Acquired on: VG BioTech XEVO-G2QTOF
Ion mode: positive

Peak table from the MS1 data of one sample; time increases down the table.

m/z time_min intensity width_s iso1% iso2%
149.097 3.47 4.3e2 3 - -
211.141 3.47 4.0e2 4 - -
203.180 3.47 2.6e2 3 - -
229.146 3.47 2.4e2 3 - -
119.083 3.47 2.4e2 3 - -
217.159 3.47 2.2e2 4 - -
123.083 3.47 2.0e2 2 - -
426.167 3.47 2.0e2 3 - -
385.072 3.47 1.6e2 5 - -
113.963 3.47 1.4e2 7 - -
387.203 3.47 7.3e2 4 37 -
161.132 3.47 6.1e2 3 - -
432.262 3.47 4.4e2 4 - -
149.095 3.47 4.3e2 4 - -
135.116 3.47 4.3e2 2 - -
330.112 3.47 3.0e2 2 - -
145.049 3.47 2.9e2 5 - -
151.111 3.47 1.9e2 2 - -
295.101 3.48 5.6e2 2 - -
111.019 3.48 3.6e2 18 - -
369.190 3.48 2.7e2 4 - -
259.082 3.48 2.7e2 3 - -
436.117 3.48 2.6e2 4 - -
130.006 3.48 2.5e2 9 - -
355.095 3.48 2.5e2 4 - -
437.104 3.48 2.0e2 3 - -
227.166 3.48 1.5e2 2 - -
189.126 3.49 5.0e2 3 - -
436.106 3.49 3.8e2 2 - -
127.038 3.49 2.7e2 5 - -
163.060 3.49 2.1e2 4 - -
435.157 3.49 1.4e2 3 - -
340.131 3.49 1.3e2 4 - -
428.247 3.50 5.6e2 3 - -
142.122 3.50 2.0e2 12 - -
480.191 3.50 2.4e2 5 - -
127.072 3.50 2.0e2 3 - -
95.083 3.50 1.7e2 5 - -
141.054 3.50 1.7e2 3 - -
119.088 3.50 1.6e2 3 - -
